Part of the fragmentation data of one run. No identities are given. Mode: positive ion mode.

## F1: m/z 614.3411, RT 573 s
Vs (over 50%) | 81.0613,87.0764,108.1268,117.1343,137.1578,166.1924,175.1990,215.2272,612.6394
S (15 to 50%) | 99.1171,233.2624,447.4657,505.5201,611.6407

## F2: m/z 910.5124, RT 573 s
Vs (over 50%) | 117.1347,157.1827,175.1992,233.2644
S (15 to 50%) | 87.0766,99.1182,101.1348,108.1269,115.1195,204.2318,233.7623,262.3005,291.3256,349.3940

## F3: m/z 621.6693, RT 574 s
Vs (over 50%) | 81.0616,117.1344,175.2014,186.1945,215.2267,244.2593,248.2581,273.2876,389.3956,409.4231,447.4632,505.5257,619.6022,619.6684

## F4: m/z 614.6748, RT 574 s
Vs (over 50%) | 108.1279,117.1353
S (15 to 50%) | 87.0779,137.1585,166.1922,175.2001,195.2232,195.8787,215.2335,273.2946,505.5262,611.6210,612.6321,613.1547

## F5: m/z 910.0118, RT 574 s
Vs (over 50%) | 117.1343,175.2007,233.2662
S (15 to 50%) | 87.0768,99.1185,101.1342,108.1272,137.1568,157.1822,159.1971,204.2324,262.2948,262.7894,291.3249

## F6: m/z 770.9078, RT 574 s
Vs (over 50%) | 590.7750,752.8895,753.8952
S (15 to 50%) | 572.7585,591.7803,754.8989
M (4 to 15%) | 87.0783,117.1344,121.1470,175.1980,573.7623,574.7744,592.7866,608.7799

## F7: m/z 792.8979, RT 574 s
Vs (over 50%) | 792.8975
W (up to 4%) | 87.0774,99.1177,175.1994,220.1922,244.2579,376.4608,482.4858,483.5008,747.7762,754.3091,788.8472,789.8593,790.9380

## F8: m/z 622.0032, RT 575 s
Vs (over 50%) | 81.0614,99.1180,117.1346,215.2288,244.2589,247.9270,267.2776,389.3983,409.4253,438.4546,447.4636,563.5941,618.9847,619.6058

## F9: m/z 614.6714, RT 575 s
Vs (over 50%) | 108.1278,117.1342,166.1908,175.1985,611.6271
S (15 to 50%) | 87.0772,137.1591,186.1963,195.8789,233.2647,447.4610,505.5232,612.1205,612.6485

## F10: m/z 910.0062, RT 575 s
Vs (over 50%) | 117.1356,175.1991
S (15 to 50%) | 87.0780,99.1176,101.1343,108.1248,115.1180,157.1828,195.2250,204.2344,233.2625,262.2970,291.3294,349.3922

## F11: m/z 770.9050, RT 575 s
Vs (over 50%) | 590.7772,752.8892,753.8936
S (15 to 50%) | 572.7571,591.7792,754.8930
M (4 to 15%) | 117.1335,175.1997,233.2657,560.7584,573.7625,574.7686,592.7811,608.7853

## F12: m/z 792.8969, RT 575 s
Vs (over 50%) | 792.8952
W (up to 4%) | 87.0766,117.1407,185.1103,248.2751,376.4586,492.4892,537.5889,747.7726,789.3634,789.8372,790.8787,790.9431,791.1778

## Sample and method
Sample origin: Homo sapiens
Acquired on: maXis
Sample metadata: material: feces
Title: Danone fermentation study
Keywords: fecal, fermentation, fermented foods
